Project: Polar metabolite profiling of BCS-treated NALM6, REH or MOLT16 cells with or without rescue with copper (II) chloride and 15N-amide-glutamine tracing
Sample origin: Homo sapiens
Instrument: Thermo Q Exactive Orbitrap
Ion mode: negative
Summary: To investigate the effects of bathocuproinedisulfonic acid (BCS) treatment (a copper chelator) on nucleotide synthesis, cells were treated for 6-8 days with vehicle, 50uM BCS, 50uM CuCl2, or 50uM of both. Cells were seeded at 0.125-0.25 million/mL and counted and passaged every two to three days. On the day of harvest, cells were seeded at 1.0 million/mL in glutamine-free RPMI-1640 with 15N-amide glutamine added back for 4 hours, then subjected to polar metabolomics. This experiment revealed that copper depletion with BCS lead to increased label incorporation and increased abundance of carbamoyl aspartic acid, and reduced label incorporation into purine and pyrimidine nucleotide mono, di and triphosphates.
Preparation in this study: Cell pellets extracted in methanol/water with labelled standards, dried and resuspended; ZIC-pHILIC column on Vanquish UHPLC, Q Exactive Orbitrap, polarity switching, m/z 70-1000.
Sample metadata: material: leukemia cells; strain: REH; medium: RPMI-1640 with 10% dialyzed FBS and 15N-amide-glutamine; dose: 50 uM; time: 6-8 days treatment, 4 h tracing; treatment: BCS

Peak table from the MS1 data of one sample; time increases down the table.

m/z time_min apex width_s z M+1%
367.989 8.46 4.3e5 7 - -
323.063 8.46 4.3e5 9 1 17
350.055 8.46 4.2e5 4 - -
263.042 8.46 4.0e5 4 - -
380.053 8.46 4.0e5 3 - -
286.058 8.46 3.8e5 4 - -
426.956 8.46 3.5e5 9 - -
426.938 8.46 3.3e5 6 - -
361.059 8.46 3.2e5 9 - -
352.058 8.46 3.2e5 7 - -
352.070 8.46 3.2e5 9 - -
403.061 8.46 3.2e5 4 1 26
259.058 8.46 3.1e5 3 - -
378.049 8.46 3.1e5 3 1 25
302.053 8.46 3.0e5 9 - -
350.042 8.46 3.0e5 3 - -
367.999 8.46 2.9e5 11 - -
247.047 8.46 2.9e5 4 - -
318.084 8.46 2.7e5 10 - -
292.068 8.46 2.5e5 11 - -
249.062 8.46 2.4e5 9 - -
366.971 8.46 2.2e5 10 - -
305.052 8.46 1.9e5 4 - -
310.999 8.46 1.8e5 6 - -
431.077 8.46 1.6e5 9 - -
404.045 8.46 1.6e5 3 - -
317.033 8.46 2.4e6 3 - -
71.014 8.46 7.6e5 4 - -
249.026 8.46 4.8e5 3 - -
333.064 8.46 3.6e5 4 - -
230.068 8.46 3.2e5 3 - -
318.064 8.46 2.3e5 4 - -
367.014 8.46 2.3e5 7 - -
349.059 8.46 2.2e5 6 - -
383.065 8.46 2.2e5 9 - -
169.993 8.49 8.5e5 19 - -
350.976 8.49 5.1e5 3 - -
229.987 8.49 3.4e5 6 - -
166.016 8.49 2.6e5 6 - -
200.021 8.49 2.5e5 6 - -
83.025 8.51 1.1e6 4 - -
138.988 8.51 7.5e5 7 - -
199.806 8.51 5.5e5 7 - -
290.100 8.51 4.4e5 4 - -
110.026 8.51 3.0e5 9 - -
168.985 8.51 3.0e5 15 - -
247.995 8.51 2.1e5 4 - -
344.031 8.53 2.2e6 10 - -
351.038 8.53 2.1e6 3 1 10
316.037 8.53 1.4e6 6 - -
288.042 8.53 1.3e6 6 - -
323.044 8.53 1.3e6 3 1 10
362.055 8.53 1.3e6 6 1 16
357.059 8.53 1.1e6 3 - -
319.048 8.53 1.0e6 6 1 10
344.044 8.53 8.5e5 6 1 14
375.999 8.53 8.1e5 7 - -
334.059 8.53 8.0e5 8 - -
298.026 8.53 7.7e5 7 - -
278.057 8.53 7.5e5 5 - -
249.026 8.53 6.9e5 9 1 7
316.068 8.53 6.7e5 10 1 11
389.053 8.53 6.7e5 11 - -
333.028 8.53 6.3e5 8 - -
350.042 8.53 5.4e5 9 - -
358.040 8.53 5.2e5 6 1 27
378.049 8.53 4.5e5 10 - -
408.060 8.53 4.4e5 15 - -
315.017 8.53 4.2e5 8 - -
305.016 8.53 3.8e5 10 - -
435.060 8.53 3.7e5 4 - -
305.033 8.53 3.4e5 4 - -
380.053 8.53 3.3e5 3 - -
391.053 8.53 3.2e5 4 - -
245.972 8.53 3.2e5 4 - -
322.047 8.53 3.0e5 14 - -
407.064 8.53 2.8e5 4 - -
459.060 8.53 2.4e5 4 - -
395.009 8.53 2.4e5 4 - -
397.044 8.53 2.2e5 4 - -
375.039 8.53 2.2e5 4 - -
347.044 8.53 2.1e5 4 - -
318.053 8.53 1.7e5 4 - -
336.058 8.54 1.6e6 3 - -
160.026 8.54 1.5e6 13 - -
133.016 8.54 1.0e6 15 - -
281.052 8.54 8.7e5 4 - -
355.053 8.54 6.8e5 9 - -
100.041 8.54 6.4e5 9 - -
181.995 8.54 6.1e5 4 - -
293.041 8.54 5.5e5 3 - -
235.047 8.54 4.1e5 12 - -
162.042 8.54 3.3e5 18 - -
302.053 8.54 2.3e5 4 - -
311.063 8.54 2.2e5 3 - -
401.057 8.54 2.0e5 3 - -
378.037 8.56 6.0e5 10 - -
406.044 8.56 4.8e5 10 - -
408.047 8.56 3.5e5 9 - -
423.006 8.56 3.4e5 9 - -
380.037 8.56 3.2e5 7 - -
382.053 8.56 1.9e5 11 - -
75.009 8.56 8.0e5 10 - -
88.988 8.56 4.5e5 9 - -
152.997 8.56 3.3e5 6 - -
379.033 8.58 2.5e6 10 - -
390.050 8.58 2.2e6 9 - -
127.005 8.58 9.8e5 13 - -
229.977 8.58 8.2e5 13 - -
301.038 8.58 6.2e5 8 - -
313.018 8.58 5.7e5 10 - -
348.058 8.58 5.6e5 13 - -
112.990 8.58 5.4e5 10 - -
222.993 8.58 5.3e5 7 - -
140.985 8.58 5.0e5 13 - -
365.043 8.58 4.6e5 12 - -
183.008 8.58 4.0e5 7 - -
297.023 8.58 3.7e5 7 - -
405.029 8.58 3.4e5 9 - -
347.033 8.58 3.1e5 9 - -
364.070 8.58 3.0e5 7 - -
263.041 8.58 2.9e5 12 - -
293.052 8.58 2.6e5 6 - -
198.005 8.58 2.4e5 15 - -
536.072 8.58 2.3e5 7 - -
410.047 8.58 2.3e5 10 - -
228.010 8.58 2.2e5 8 - -
509.016 8.58 2.0e5 12 - -
428.933 8.58 1.9e5 6 - -
349.023 8.58 1.9e5 7 - -
101.025 8.61 1.4e6 13 - -
85.030 8.61 1.2e6 12 - -
208.987 8.61 1.0e6 18 - -
83.014 8.61 5.6e5 13 - -
216.994 8.61 3.6e5 15 - -
154.016 8.63 1.7e6 16 - -
409.044 8.63 1.5e6 10 - -
228.994 8.63 1.1e6 10 - -
320.063 8.63 9.5e5 13 - -
226.013 8.63 8.8e5 9 - -
206.032 8.63 8.2e5 18 - -
202.974 8.63 7.9e5 7 - -
247.047 8.63 6.6e5 13 - -
371.047 8.63 4.4e5 10 - -
401.056 8.63 3.9e5 4 - -
321.047 8.63 3.3e5 7 - -
305.033 8.63 2.8e5 7 - -
292.068 8.63 2.8e5 4 - -
361.023 8.63 2.7e5 6 - -
202.037 8.63 2.5e5 7 - -
273.073 8.63 2.5e5 12 - -
350.054 8.63 2.5e5 3 - -
228.001 8.63 2.5e5 7 - -
244.023 8.63 2.5e5 9 - -
189.005 8.63 2.4e5 6 - -
293.052 8.63 2.4e5 7 - -
245.972 8.63 2.4e5 3 - -
359.024 8.63 2.3e5 7 - -
189.022 8.63 2.2e5 6 - -
277.038 8.63 2.2e5 6 - -
398.058 8.63 2.0e5 9 - -
380.052 8.63 2.0e5 7 - -
247.995 8.63 2.0e5 6 - -
219.052 8.63 1.9e5 6 - -
170.011 8.63 1.9e5 6 - -
280.057 8.63 1.9e5 3 - -
249.062 8.63 1.8e5 7 - -
263.059 8.63 1.7e5 3 - -
351.012 8.63 1.7e5 10 - -
423.060 8.63 1.6e5 6 - -
318.084 8.63 1.6e5 4 - -
283.988 8.63 1.6e5 6 - -
197.809 8.66 2.2e6 6 - -
199.806 8.66 1.1e6 6 - -
364.991 8.66 1.1e6 6 - -
213.983 8.66 1.0e6 22 - -
152.990 8.66 9.9e5 10 - -
174.042 8.66 7.9e5 9 - -
138.987 8.66 7.7e5 7 - -
586.993 8.66 7.4e5 5 1 24
276.988 8.66 6.0e5 9 - -
426.938 8.66 4.3e5 6 - -
260.993 8.66 4.0e5 10 - -
229.987 8.66 3.7e5 3 - -
275.014 8.66 3.7e5 3 - -
160.993 8.66 3.1e5 7 - -
155.994 8.66 3.0e5 9 - -
416.947 8.66 2.6e5 10 - -
230.068 8.66 2.3e5 12 - -
269.879 8.66 2.0e5 5 - -
405.068 8.66 1.9e5 7 - -
276.073 8.66 1.8e5 6 - -
193.009 8.66 1.7e5 10 - -
99.009 8.68 2.4e6 9 - -
231.052 8.68 7.8e5 6 - -
401.065 8.68 4.6e5 6 - -
304.068 8.68 2.4e5 7 - -
367.052 8.68 2.3e5 6 - -
204.971 8.68 2.3e5 6 - -
515.090 8.68 1.9e5 7 - -
345.075 8.68 1.7e5 9 - -
226.997 8.76 2.4e6 4 - -
309.047 8.76 1.9e6 3 - -
89.025 8.76 1.2e6 6 - -
118.053 8.76 1.0e6 22 - -
128.037 8.76 1.0e6 6 - -
80.965 8.76 8.3e5 9 - -
231.052 8.76 7.5e5 4 - -
75.009 8.76 7.5e5 6 - -
228.994 8.76 6.8e5 4 - -
281.052 8.76 4.6e5 3 - -
325.042 8.76 4.2e5 4 - -
123.063 8.76 3.6e5 6 - -
74.025 8.76 3.6e5 7 - -
226.014 8.76 3.1e5 3 - -
533.976 8.76 3.0e5 4 - -
110.027 8.76 2.6e5 7 - -
319.032 8.76 2.6e5 4 - -
283.265 8.76 2.4e5 7 - -
95.980 8.76 2.3e5 6 - -
223.000 8.76 2.1e5 7 - -
395.063 8.76 1.8e5 10 - -
364.058 8.78 1.7e6 4 - -
353.054 8.78 1.6e6 6 1 11
318.097 8.78 1.6e6 5 1 12
365.993 8.78 1.3e6 4 - -
336.063 8.78 1.2e6 6 - -
242.081 8.78 1.1e6 9 1 10
319.049 8.78 1.0e6 6 1 12
308.068 8.78 1.0e6 6 1 14
291.073 8.78 9.9e5 6 - -
323.063 8.78 9.6e5 12 1 12
305.052 8.78 8.2e5 6 - -
261.062 8.78 7.4e5 6 - -
439.149 8.78 6.8e5 6 1 22
375.086 8.78 6.6e5 4 1 22
292.074 8.78 6.5e5 9 1 11
291.084 8.78 5.7e5 13 - -
277.057 8.78 5.5e5 6 - -
369.085 8.78 5.2e5 9 - -
382.966 8.78 4.8e5 18 - -
234.063 8.78 4.8e5 4 - -
255.234 8.78 4.7e5 4 - -
229.977 8.78 4.6e5 6 - -
402.118 8.78 4.3e5 11 - -
423.090 8.78 4.0e5 7 1 20
352.057 8.78 3.6e5 6 - -
393.080 8.78 2.9e5 10 1 26
448.124 8.78 2.7e5 11 - -
391.090 8.78 2.6e5 11 - -
506.982 8.78 2.4e5 7 - -
318.053 8.78 2.3e5 4 - -
321.065 8.78 2.1e5 6 - -
237.063 8.78 1.9e5 6 - -
562.954 8.78 1.9e5 10 - -
374.090 8.78 1.8e5 3 - -
83.025 8.78 9.2e5 6 - -
195.052 8.88 1.4e6 9 - -
256.096 8.88 1.2e6 11 1 10
197.023 8.88 9.4e5 9 - -
334.048 8.88 9.3e5 5 - -
307.049 8.88 9.2e5 15 - -
422.144 8.88 6.6e5 9 1 16
380.065 8.88 5.2e5 15 - -
382.081 8.88 4.7e5 15 - -
372.024 8.88 4.4e5 15 - -
353.071 8.88 4.1e5 10 1 21
664.120 8.88 3.0e5 9 1 28
226.050 8.88 2.9e5 7 - -
333.045 8.88 2.9e5 14 - -
284.042 8.88 2.7e5 10 - -
469.102 8.88 2.3e5 13 - -
245.972 8.88 1.9e5 7 - -
380.052 8.88 1.7e5 16 - -
201.053 8.90 1.4e6 9 - -
130.053 8.90 9.1e5 9 - -
139.986 8.90 7.3e5 9 - -
275.014 8.90 3.3e5 9 - -
291.036 8.93 1.3e6 6 1 10
71.014 8.93 8.1e5 4 - -
75.009 8.93 7.3e5 4 - -
309.047 8.93 5.9e5 8 - -
312.066 8.93 2.3e5 13 - -
161.011 8.95 2.5e6 7 1 9
291.073 8.95 1.5e6 15 - -
152.990 8.95 1.2e6 6 - -
103.004 8.95 1.2e6 7 - -
80.965 8.95 1.0e6 7 - -
228.994 8.95 8.7e5 7 - -
88.004 8.95 7.5e5 7 - -
138.988 8.95 6.9e5 7 - -
133.016 8.95 6.8e5 6 - -
355.053 8.95 6.3e5 10 1 16
206.032 8.95 6.2e5 6 - -
180.992 8.95 6.0e5 6 - -
351.038 8.95 5.8e5 16 - -
98.967 8.95 5.6e5 7 - -
144.008 8.95 5.3e5 7 - -
262.057 8.95 5.3e5 13 - -
377.054 8.95 5.1e5 12 - -
88.041 8.95 5.0e5 6 - -
280.029 8.95 4.8e5 12 - -
76.970 8.95 4.8e5 6 - -
357.068 8.95 4.8e5 9 - -
200.999 8.95 4.5e5 7 - -
229.987 8.95 4.1e5 5 - -
74.025 8.95 3.6e5 6 - -
269.015 8.95 3.5e5 13 - -
350.976 8.95 3.4e5 5 - -
179.021 8.95 3.2e5 7 - -
193.036 8.95 3.1e5 7 - -
95.980 8.95 3.1e5 6 - -
100.041 8.95 3.1e5 7 - -
274.058 8.95 3.0e5 13 - -
98.025 8.95 3.0e5 6 - -
306.052 8.95 2.9e5 13 - -
242.177 8.95 2.9e5 19 - -
281.052 8.95 2.7e5 4 - -
96.960 8.95 2.7e5 6 - -
233.031 8.95 2.7e5 3 - -
110.026 8.95 2.6e5 7 - -
152.997 8.95 2.4e5 7 - -
437.075 8.95 2.3e5 7 - -
189.005 8.95 2.3e5 6 - -
367.069 8.95 2.2e5 9 - -
319.032 8.95 2.2e5 9 - -
83.025 8.95 2.2e5 6 - -
295.068 8.95 2.2e5 3 - -
92.048 8.95 2.2e5 6 - -
294.084 8.95 2.1e5 10 - -
182.989 8.95 2.1e5 6 - -
114.021 8.95 2.0e5 7 - -
376.058 8.95 2.0e5 6 - -
222.993 8.95 2.0e5 6 - -
304.069 8.95 1.9e5 6 - -
153.021 8.95 1.8e5 7 - -
280.068 8.95 1.8e5 23 - -
465.106 8.95 1.7e5 6 - -
273.093 8.95 1.7e5 25 - -
334.079 8.97 2.2e6 13 1 11
383.065 8.97 2.0e6 15 1 12
439.091 8.97 1.5e6 10 1 19
247.047 8.97 7.4e5 13 - -
382.068 8.97 5.6e5 13 - -
419.065 8.97 4.2e5 11 - -
402.014 8.97 3.7e5 7 - -
287.042 8.97 3.6e5 18 - -
364.070 8.97 3.6e5 15 - -
438.095 8.97 3.3e5 12 - -
378.068 8.97 3.2e5 13 - -
321.081 8.97 2.9e5 15 - -
381.085 8.97 2.7e5 13 - -
252.034 8.97 2.0e5 13 - -
138.021 8.98 2.4e6 10 - -
173.010 8.98 2.0e6 7 - -
111.010 8.98 1.6e6 7 - -
96.970 8.98 1.4e6 7 - -
198.991 8.98 1.3e6 7 - -
89.025 8.98 1.3e6 7 - -
130.016 8.98 1.2e6 7 - -
147.020 8.98 9.6e5 9 - -
154.016 8.98 9.6e5 7 - -
169.993 8.98 8.6e5 9 - -
213.983 8.98 7.6e5 7 - -
85.030 8.98 7.2e5 6 - -
125.026 8.98 6.2e5 7 - -
88.988 8.98 5.5e5 7 - -
218.032 8.98 4.5e5 6 - -
154.064 8.98 4.4e5 9 - -
123.011 8.98 4.1e5 7 - -
127.005 8.98 3.8e5 7 - -
128.001 8.98 3.4e5 6 - -
185.988 8.98 3.3e5 7 - -
113.026 8.98 3.2e5 7 - -
141.021 8.98 3.2e5 7 - -
122.993 8.98 3.0e5 9 - -
176.029 8.98 3.0e5 7 - -
155.994 8.98 2.9e5 7 - -
153.032 8.98 2.6e5 7 - -
86.025 8.98 2.5e5 6 - -
159.031 8.98 2.3e5 7 - -
106.997 8.98 2.2e5 6 - -
141.032 8.98 2.2e5 9 - -
118.016 8.98 2.1e5 6 - -
166.016 8.98 2.1e5 6 - -
193.009 8.98 2.0e5 6 - -
109.042 8.98 2.0e5 7 - -
167.006 8.98 1.9e5 6 - -
229.036 8.98 1.9e5 16 - -
171.031 8.98 1.9e5 4 - -
217.036 8.98 1.8e5 6 - -
320.063 9.00 1.1e6 15 - -
335.063 9.00 9.3e5 10 - -
255.993 9.00 6.9e5 7 - -
327.132 9.00 3.5e5 13 - -
226.014 9.00 3.0e5 7 - -
271.058 9.00 2.9e5 10 - -
246.034 9.00 2.2e5 17 - -
323.044 9.00 1.8e5 13 - -
346.057 9.02 6.8e5 13 - -
